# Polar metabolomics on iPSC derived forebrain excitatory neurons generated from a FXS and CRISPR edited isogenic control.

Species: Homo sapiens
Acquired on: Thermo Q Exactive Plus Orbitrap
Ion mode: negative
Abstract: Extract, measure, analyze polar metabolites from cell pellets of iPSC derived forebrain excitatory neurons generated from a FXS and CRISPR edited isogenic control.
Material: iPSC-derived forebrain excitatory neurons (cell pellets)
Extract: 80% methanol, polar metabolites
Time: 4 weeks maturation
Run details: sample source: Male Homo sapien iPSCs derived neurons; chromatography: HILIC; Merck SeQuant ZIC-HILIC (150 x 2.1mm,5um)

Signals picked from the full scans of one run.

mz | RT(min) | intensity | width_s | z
106.040 | 0.11 | 9.4e6 | 6 | -
134.046 | 0.23 | 4.4e5 | 13 | -
166.053 | 0.89 | 1.4e6 | 34 | -
106.040 | 0.96 | 8.8e6 | 6 | -
76.003 | 1.23 | 3.1e5 | 20 | -
134.046 | 1.27 | 4.0e5 | 16 | -
106.040 | 1.37 | 1.8e7 | 25 | -
107.024 | 1.37 | 8.7e5 | 55 | -
86.023 | 1.37 | 5.5e5 | 65 | -
117.020 | 1.37 | 3.4e5 | 33 | -
131.035 | 1.40 | 2.3e6 | 46 | -
134.035 | 1.40 | 1.4e6 | 31 | -
166.053 | 1.40 | 1.4e6 | 55 | -
91.029 | 1.57 | 2.1e6 | 16 | -
94.979 | 1.61 | 7.2e5 | 68 | -
106.040 | 1.73 | 1.3e7 | 6 | -
117.020 | 1.73 | 2.8e5 | 24 | -
885.551 | 1.86 | 1.8e6 | 10 | 1
838.562 | 1.86 | 1.7e6 | 9 | 1
810.531 | 1.86 | 1.2e6 | 9 | 1
812.545 | 1.86 | 5.7e5 | 7 | 1
836.546 | 1.86 | 5.5e5 | 9 | 1
788.547 | 1.86 | 5.0e5 | 9 | 1
760.515 | 1.86 | 2.7e5 | 9 | -
418.777 | 1.86 | 3.5e5 | 6 | 2
106.040 | 1.88 | 1.2e7 | 7 | -
485.283 | 1.88 | 2.4e6 | 9 | 1
339.200 | 1.88 | 1.9e6 | 9 | -
473.283 | 1.88 | 1.1e6 | 11 | 1
883.536 | 1.88 | 4.1e5 | 9 | 1
748.530 | 1.88 | 2.5e5 | 11 | -
404.761 | 1.88 | 2.3e5 | 6 | 2
325.184 | 1.88 | 4.0e6 | 9 | 1
265.148 | 1.88 | 2.6e6 | 8 | 1
421.227 | 1.88 | 8.3e5 | 8 | 1
314.247 | 1.88 | 2.7e5 | 7 | -
311.169 | 1.90 | 4.7e6 | 10 | 1
766.541 | 1.90 | 8.8e5 | 13 | 1
750.546 | 1.90 | 3.9e5 | 14 | 1
333.171 | 1.90 | 3.0e5 | 7 | 1
283.264 | 1.91 | 4.9e7 | 10 | 1
297.153 | 1.91 | 1.9e6 | 9 | 1
340.203 | 1.91 | 3.7e5 | 10 | -
107.035 | 1.93 | 9.6e6 | 66 | -
134.035 | 1.93 | 1.8e6 | 115 | -
277.145 | 1.93 | 9.0e5 | 8 | 1
297.244 | 1.93 | 7.1e5 | 11 | 1
225.089 | 1.93 | 4.7e5 | 10 | -
269.249 | 1.93 | 4.3e5 | 12 | 1
255.102 | 1.93 | 2.7e5 | 7 | -
535.521 | 1.93 | 2.7e5 | 10 | 1
536.505 | 1.93 | 1.9e6 | 9 | 1
281.249 | 1.95 | 8.0e5 | 24 | -
564.537 | 1.95 | 6.6e5 | 10 | 1
818.557 | 1.95 | 4.9e5 | 16 | 1
842.556 | 1.95 | 3.2e5 | 14 | 1
870.587 | 1.95 | 2.7e5 | 11 | -
255.233 | 1.96 | 7.4e7 | 13 | 1
336.327 | 1.96 | 2.0e6 | 9 | 1
447.135 | 1.96 | 1.4e6 | 10 | 1
269.131 | 1.97 | 5.6e5 | 9 | 1
846.588 | 1.97 | 2.7e5 | 18 | 1
227.201 | 2.00 | 5.3e6 | 10 | 1
109.039 | 2.00 | 3.0e6 | 11 | -
374.245 | 2.00 | 1.6e6 | 10 | 1
820.573 | 2.00 | 9.3e5 | 21 | 1
269.212 | 2.00 | 7.5e5 | 12 | 1
241.217 | 2.00 | 7.1e5 | 11 | 1
794.556 | 2.00 | 5.6e5 | 33 | 1
792.540 | 2.00 | 4.4e5 | 13 | 1
299.259 | 2.00 | 4.0e5 | 13 | 1
253.217 | 2.00 | 3.9e5 | 18 | 1
282.281 | 2.00 | 3.6e5 | 11 | -
355.168 | 2.00 | 3.0e5 | 11 | 1
236.096 | 2.02 | 9.7e5 | 7 | -
205.159 | 2.02 | 4.0e5 | 16 | -
248.080 | 2.02 | 3.9e5 | 9 | 2
213.186 | 2.02 | 2.8e5 | 10 | -
271.228 | 2.03 | 5.7e5 | 14 | 1
385.179 | 2.03 | 3.7e5 | 10 | 1
263.142 | 2.03 | 2.6e5 | 9 | -
673.482 | 2.03 | 2.5e5 | 21 | 1
293.176 | 2.05 | 2.9e6 | 9 | 1
199.170 | 2.05 | 1.3e6 | 10 | 1
134.046 | 2.05 | 5.3e5 | 27 | -
265.108 | 2.07 | 2.9e5 | 9 | -
265.157 | 2.07 | 2.6e5 | 7 | 1
185.154 | 2.07 | 2.5e5 | 11 | -
269.140 | 2.07 | 8.2e5 | 8 | 1
249.149 | 2.07 | 4.3e5 | 14 | 1
530.327 | 2.07 | 4.3e5 | 11 | 1
237.149 | 2.09 | 4.3e5 | 9 | 1
161.060 | 2.09 | 3.1e5 | 13 | -
211.133 | 2.09 | 2.3e5 | 14 | -
528.310 | 2.10 | 2.2e6 | 11 | 1
526.294 | 2.10 | 3.3e5 | 11 | -
136.050 | 2.12 | 6.1e5 | 7 | -
468.129 | 2.14 | 1.0e8 | 10 | 1
937.267 | 2.14 | 2.1e6 | 9 | 1
500.279 | 2.14 | 1.8e6 | 10 | 1
253.145 | 2.14 | 1.6e6 | 9 | 1
209.154 | 2.14 | 9.7e5 | 10 | 1
134.046 | 2.14 | 7.9e5 | 21 | -
171.138 | 2.14 | 4.8e5 | 11 | -
417.156 | 2.14 | 2.7e5 | 10 | 1
763.562 | 2.14 | 2.5e5 | 19 | 1
478.294 | 2.14 | 2.4e5 | 11 | -
157.122 | 2.19 | 1.0e6 | 13 | 1
452.279 | 2.19 | 4.0e5 | 11 | 1
221.082 | 2.21 | 5.0e5 | 7 | 1
136.050 | 2.24 | 9.4e5 | 9 | -
204.089 | 2.24 | 7.1e5 | 79 | 1
177.091 | 2.24 | 2.3e5 | 11 | -
87.044 | 2.26 | 4.5e5 | 79 | -
143.107 | 2.26 | 3.4e5 | 19 | -
556.326 | 2.26 | 2.3e5 | 11 | 1
199.115 | 2.33 | 6.0e5 | 12 | 1
242.176 | 2.35 | 1.4e6 | 7 | 1
415.140 | 2.40 | 2.4e5 | 6 | 1
398.087 | 2.43 | 3.8e6 | 6 | 1
129.091 | 2.43 | 2.4e5 | 19 | -
106.040 | 2.47 | 1.1e7 | 6 | -
171.102 | 2.47 | 3.1e5 | 12 | -
215.092 | 2.47 | 2.9e5 | 10 | -
149.060 | 2.47 | 2.9e5 | 7 | -
285.126 | 2.47 | 2.9e5 | 6 | 1
91.029 | 2.50 | 2.2e6 | 41 | -
129.055 | 2.50 | 1.3e6 | 9 | 1
213.963 | 2.50 | 5.6e5 | 10 | -
917.481 | 2.50 | 3.4e5 | 7 | 2
115.075 | 2.50 | 2.6e5 | 85 | -
83.024 | 2.52 | 3.5e6 | 29 | -
121.051 | 2.52 | 1.7e6 | 149 | 1
120.056 | 2.52 | 1.5e6 | 75 | 1
105.045 | 2.52 | 1.4e6 | 76 | 1
136.051 | 2.52 | 1.2e6 | 64 | 1
283.119 | 2.52 | 4.6e5 | 10 | -
216.089 | 2.52 | 3.8e5 | 129 | -
119.060 | 2.52 | 3.0e5 | 130 | -
169.051 | 2.52 | 2.4e5 | 20 | -
162.893 | 2.55 | 6.6e6 | 7 | -
135.044 | 2.55 | 4.6e6 | 23 | 1
109.039 | 2.55 | 3.5e6 | 66 | -
117.020 | 2.55 | 3.5e5 | 22 | -
117.909 | 2.55 | 3.0e5 | 13 | -
166.887 | 2.55 | 2.7e5 | 14 | -
116.906 | 2.59 | 2.3e7 | 13 | -
118.903 | 2.59 | 2.3e7 | 14 | 1
160.896 | 2.59 | 7.4e6 | 14 | 1
164.890 | 2.59 | 2.6e6 | 13 | -
122.897 | 2.59 | 9.1e5 | 14 | -
222.897 | 2.59 | 6.3e5 | 13 | -
224.894 | 2.59 | 5.9e5 | 14 | -
226.891 | 2.59 | 2.5e5 | 13 | -
80.964 | 2.67 | 4.9e5 | 182 | -
171.011 | 2.67 | 4.7e5 | 16 | -
398.087 | 2.69 | 3.7e6 | 46 | 1
180.033 | 2.74 | 3.2e5 | 22 | -
142.948 | 2.76 | 3.2e5 | 13 | -
140.951 | 2.79 | 4.4e5 | 16 | -
106.040 | 2.96 | 1.5e7 | 33 | -
117.020 | 2.96 | 2.5e5 | 19 | -
166.053 | 2.98 | 1.1e6 | 32 | -
98.948 | 3.00 | 1.5e6 | 9 | -
100.945 | 3.00 | 4.8e5 | 9 | -
149.000 | 3.05 | 3.6e5 | 20 | -
94.979 | 3.10 | 7.0e5 | 36 | -
222.099 | 3.10 | 2.6e5 | 19 | -
83.024 | 3.12 | 3.1e6 | 42 | -
117.020 | 3.12 | 2.6e5 | 10 | -
116.927 | 3.15 | 2.5e5 | 181 | -
82.945 | 3.17 | 3.2e6 | 6 | -
84.942 | 3.17 | 2.1e6 | 6 | -
84.942 | 3.22 | 8.3e6 | 4 | -
121.028 | 3.22 | 1.4e6 | 20 | 1
90.008 | 3.22 | 9.5e5 | 14 | -
82.945 | 3.25 | 1.6e7 | 6 | -
135.011 | 3.25 | 2.6e5 | 16 | -
353.049 | 3.27 | 1.4e6 | 16 | 1
105.045 | 3.27 | 8.8e5 | 6 | -
94.979 | 3.27 | 7.1e5 | 10 | -
134.046 | 3.29 | 4.6e5 | 19 | -
128.927 | 3.29 | 2.4e5 | 7 | -
126.935 | 3.32 | 5.8e7 | 13 | 1
130.929 | 3.32 | 6.9e6 | 13 | 1
82.945 | 3.34 | 2.4e7 | 9 | 1
86.939 | 3.34 | 2.9e6 | 13 | -
82.028 | 3.34 | 1.3e6 | 123 | -
92.024 | 3.34 | 1.2e6 | 9 | 1
107.035 | 3.37 | 7.4e6 | 78 | -
109.039 | 3.37 | 2.7e6 | 7 | -
166.053 | 3.37 | 1.2e6 | 10 | -
105.045 | 3.37 | 1.1e6 | 100 | -
82.040 | 3.37 | 8.0e5 | 97 | -
196.062 | 3.37 | 2.9e5 | 113 | -
152.046 | 3.37 | 2.6e5 | 103 | -
117.020 | 3.37 | 2.5e5 | 7 | -
90.008 | 3.46 | 8.7e5 | 114 | -
130.086 | 3.46 | 4.9e5 | 32 | -
155.035 | 3.46 | 2.6e5 | 93 | -
117.020 | 3.51 | 3.0e5 | 13 | -
93.033 | 3.56 | 5.7e5 | 241 | -
82.945 | 3.58 | 2.5e6 | 7 | -
129.055 | 3.58 | 3.9e5 | 29 | -
134.046 | 3.63 | 3.9e5 | 22 | -
117.020 | 3.65 | 2.5e5 | 9 | -
94.979 | 3.78 | 8.2e5 | 54 | -
166.053 | 3.80 | 1.2e6 | 29 | -
168.066 | 3.87 | 4.9e5 | 17 | 1
106.040 | 3.92 | 1.4e7 | 20 | -
118.040 | 3.92 | 1.5e6 | 57 | -
123.055 | 3.92 | 7.8e5 | 130 | -
106.040 | 3.99 | 1.3e7 | 9 | -
109.039 | 4.04 | 2.8e6 | 116 | -
91.029 | 4.04 | 1.7e6 | 96 | -
92.024 | 4.04 | 1.2e6 | 110 | -
136.051 | 4.04 | 1.0e6 | 119 | -
81.044 | 4.04 | 8.1e5 | 120 | -
124.050 | 4.04 | 8.1e5 | 87 | -
107.024 | 4.04 | 7.0e5 | 80 | -
99.019 | 4.04 | 5.4e5 | 84 | -
117.020 | 4.04 | 2.7e5 | 28 | -
106.040 | 4.14 | 1.2e7 | 6 | -
116.070 | 4.16 | 2.8e5 | 38 | -
92.974 | 4.28 | 3.6e6 | 6 | -
134.046 | 4.33 | 4.2e5 | 41 | -
92.974 | 4.38 | 1.6e7 | 12 | -
94.971 | 4.40 | 5.0e6 | 9 | -
93.977 | 4.43 | 3.3e5 | 14 | -
106.040 | 4.48 | 1.4e7 | 14 | -
107.035 | 4.48 | 7.3e6 | 62 | -
83.024 | 4.48 | 2.7e6 | 56 | -
121.051 | 4.48 | 1.3e6 | 59 | -
110.975 | 4.48 | 7.4e5 | 13 | -
128.932 | 4.48 | 4.9e5 | 56 | -
117.020 | 4.48 | 2.7e5 | 13 | -
114.055 | 4.50 | 1.4e6 | 28 | 1
92.974 | 4.52 | 1.1e7 | 9 | -
75.007 | 4.52 | 8.1e5 | 40 | -
219.106 | 4.57 | 4.1e5 | 23 | -
218.103 | 4.62 | 4.1e6 | 23 | -
134.035 | 4.65 | 1.0e6 | 27 | -
166.053 | 4.72 | 1.1e6 | 7 | -
82.953 | 4.74 | 4.4e5 | 13 | -
94.989 | 4.89 | 9.6e5 | 6 | -
106.040 | 4.91 | 9.1e6 | 26 | -
117.020 | 4.91 | 2.3e5 | 9 | -
249.049 | 4.96 | 2.7e5 | 23 | -
164.071 | 4.98 | 1.6e7 | 16 | 1
94.989 | 4.98 | 1.2e6 | 12 | -
147.044 | 4.98 | 7.5e5 | 16 | -
351.133 | 5.03 | 4.6e5 | 20 | 1
169.097 | 5.03 | 3.4e5 | 83 | -
134.046 | 5.08 | 3.5e5 | 45 | -
134.035 | 5.10 | 8.4e5 | 17 | -
166.053 | 5.15 | 1.1e6 | 10 | -
89.023 | 5.18 | 2.0e6 | 7 | -
106.040 | 5.25 | 6.7e6 | 4 | -
166.053 | 5.27 | 1.1e6 | 12 | -
89.023 | 5.32 | 4.6e6 | 16 | 1
146.965 | 5.44 | 2.1e6 | 12 | -
134.046 | 5.44 | 2.9e5 | 12 | -
91.029 | 5.47 | 1.4e6 | 23 | -
148.051 | 5.47 | 9.7e5 | 92 | -
134.035 | 5.47 | 9.2e5 | 10 | -
117.020 | 5.47 | 2.6e5 | 12 | -
209.949 | 5.49 | 7.0e5 | 9 | 1
134.035 | 5.54 | 7.9e5 | 9 | -
322.069 | 5.54 | 4.7e5 | 6 | 1
134.071 | 5.56 | 2.3e5 | 7 | -
128.034 | 5.59 | 5.0e5 | 6 | -
75.007 | 5.63 | 3.3e5 | 7 | -
196.072 | 5.66 | 1.9e7 | 20 | 1
94.979 | 5.66 | 1.4e6 | 84 | -
130.040 | 5.68 | 9.4e5 | 6 | -
131.090 | 5.68 | 7.4e5 | 6 | -
154.061 | 5.68 | 5.6e5 | 20 | -
110.071 | 5.68 | 4.2e5 | 20 | -
134.071 | 5.68 | 2.5e5 | 39 | -
152.082 | 5.68 | 2.4e5 | 20 | -
91.029 | 5.70 | 1.1e6 | 4 | -
122.975 | 5.70 | 6.6e5 | 7 | -
238.089 | 5.70 | 3.9e5 | 19 | -
105.045 | 5.73 | 7.7e5 | 81 | -
81.044 | 5.73 | 5.9e5 | 9 | -
239.095 | 5.73 | 4.7e5 | 16 | 1
196.063 | 5.73 | 2.7e5 | 19 | -
106.040 | 5.75 | 1.1e7 | 24 | -
109.039 | 5.75 | 2.4e6 | 6 | -
83.024 | 5.75 | 1.9e6 | 4 | 1
121.051 | 5.75 | 1.1e6 | 11 | 1
134.035 | 5.75 | 9.5e5 | 11 | -
130.040 | 5.75 | 8.9e5 | 6 | 1
82.028 | 5.75 | 8.6e5 | 10 | -
107.024 | 5.75 | 6.3e5 | 9 | -
114.055 | 5.75 | 5.4e5 | 19 | -
93.008 | 5.75 | 4.8e5 | 58 | -
79.955 | 5.75 | 3.7e5 | 17 | -
237.091 | 5.77 | 7.1e7 | 16 | 1
434.172 | 5.78 | 5.2e6 | 16 | 1
475.190 | 5.78 | 2.7e6 | 17 | 1
128.034 | 5.80 | 3.2e6 | 19 | 1
91.029 | 5.80 | 8.5e5 | 4 | -
259.073 | 5.80 | 4.0e5 | 33 | -
130.086 | 5.82 | 2.5e7 | 17 | 1
122.975 | 5.82 | 7.5e5 | 53 | -
109.039 | 5.92 | 2.0e6 | 100 | -
130.040 | 5.92 | 9.3e5 | 77 | -
82.028 | 5.92 | 7.1e5 | 53 | -
90.008 | 5.92 | 6.7e5 | 87 | -
81.044 | 5.92 | 5.3e5 | 107 | -
107.024 | 5.92 | 4.9e5 | 49 | -
117.020 | 5.92 | 2.2e5 | 10 | -
497.173 | 5.94 | 1.8e6 | 16 | 1
118.050 | 5.94 | 2.7e5 | 16 | -
148.043 | 5.97 | 4.3e5 | 14 | -
411.057 | 5.99 | 2.8e5 | 7 | 1
203.082 | 6.01 | 3.1e6 | 16 | 1
322.069 | 6.01 | 5.2e5 | 7 | 1
106.980 | 6.04 | 2.8e5 | 39 | -
225.064 | 6.06 | 2.6e5 | 13 | 1
80.964 | 6.09 | 4.4e5 | 46 | -
146.045 | 6.11 | 1.8e6 | 16 | 1
416.098 | 6.13 | 6.0e5 | 20 | -
166.053 | 6.16 | 1.0e6 | 47 | -
83.024 | 6.21 | 1.5e6 | 23 | -
91.029 | 6.21 | 1.1e6 | 28 | -
92.024 | 6.21 | 8.1e5 | 66 | -
121.051 | 6.23 | 1.0e6 | 72 | -
166.053 | 6.35 | 1.2e6 | 42 | -
204.089 | 6.35 | 4.3e5 | 97 | -
75.007 | 6.42 | 3.9e5 | 58 | -
91.029 | 6.47 | 7.1e5 | 12 | -
154.946 | 6.47 | 2.4e5 | 77 | -
83.024 | 6.55 | 1.0e6 | 38 | -
255.133 | 6.62 | 3.7e5 | 13 | 1
91.029 | 6.64 | 7.3e5 | 10 | -
116.071 | 6.67 | 1.4e7 | 17 | 1
76.969 | 6.67 | 5.8e5 | 76 | -
251.101 | 6.83 | 2.6e5 | 19 | 1
94.979 | 6.88 | 2.5e6 | 108 | -
128.009 | 6.91 | 4.5e5 | 14 | -
169.097 | 6.91 | 3.4e5 | 81 | -
114.055 | 6.93 | 2.2e7 | 14 | 1
93.033 | 6.93 | 5.0e5 | 74 | 1
134.046 | 6.95 | 3.5e5 | 133 | -
180.066 | 6.98 | 2.2e6 | 14 | 1
202.048 | 7.03 | 3.1e5 | 16 | -
216.099 | 7.10 | 2.5e6 | 20 | 1
170.996 | 7.10 | 1.9e6 | 19 | 1
166.053 | 7.17 | 8.8e5 | 19 | -
172.957 | 7.17 | 5.3e5 | 78 | -
237.091 | 7.17 | 3.2e5 | 3 | -
106.040 | 7.24 | 7.3e6 | 10 | -
83.024 | 7.24 | 1.2e6 | 22 | -
91.029 | 7.24 | 9.7e5 | 48 | -
120.056 | 7.24 | 7.1e5 | 45 | 1
92.024 | 7.24 | 6.7e5 | 25 | -
90.008 | 7.24 | 5.9e5 | 16 | -
105.045 | 7.24 | 5.7e5 | 22 | -
147.067 | 7.24 | 5.1e5 | 78 | -
135.029 | 7.27 | 1.4e6 | 9 | -
166.053 | 7.27 | 9.8e5 | 6 | -
135.029 | 7.34 | 1.7e6 | 7 | 1
83.024 | 7.39 | 1.1e6 | 25 | 1
121.051 | 7.39 | 7.6e5 | 13 | -
164.038 | 7.39 | 3.9e5 | 20 | -
89.023 | 7.43 | 4.5e5 | 19 | -
130.086 | 7.48 | 9.9e5 | 16 | -
197.807 | 7.48 | 3.5e5 | 17 | -
215.032 | 7.51 | 3.6e5 | 14 | -
293.176 | 7.51 | 3.5e5 | 12 | 1
80.916 | 7.53 | 6.8e5 | 16 | -
328.169 | 7.54 | 2.6e5 | 10 | 1
208.934 | 7.56 | 1.9e6 | 12 | -
128.891 | 7.56 | 1.6e6 | 6 | -
210.931 | 7.56 | 8.0e5 | 12 | -
78.918 | 7.56 | 6.0e5 | 16 | -
330.919 | 7.56 | 3.6e5 | 10 | 1
258.921 | 7.56 | 3.1e5 | 16 | -
312.909 | 7.58 | 4.6e5 | 12 | 1
138.874 | 7.58 | 3.7e5 | 12 | -
276.932 | 7.58 | 2.3e5 | 13 | -
245.043 | 7.58 | 2.3e5 | 9 | 1
136.876 | 7.60 | 3.6e5 | 12 | -
166.061 | 7.60 | 2.4e5 | 14 | -
80.964 | 7.63 | 8.8e5 | 13 | -
122.071 | 7.63 | 5.3e5 | 13 | -
169.097 | 7.63 | 3.5e5 | 23 | -
292.104 | 7.63 | 4.2e5 | 10 | 1
92.927 | 7.65 | 2.5e6 | 23 | -
94.924 | 7.65 | 1.9e6 | 23 | -
142.050 | 7.65 | 3.3e5 | 10 | -
96.921 | 7.65 | 3.2e5 | 23 | -
285.046 | 7.68 | 6.0e5 | 22 | -
89.023 | 7.68 | 5.0e5 | 10 | -
181.071 | 7.70 | 1.1e6 | 23 | 1
78.958 | 7.70 | 4.7e5 | 20 | -
96.968 | 7.72 | 3.0e6 | 13 | -
132.056 | 7.72 | 7.2e5 | 9 | -
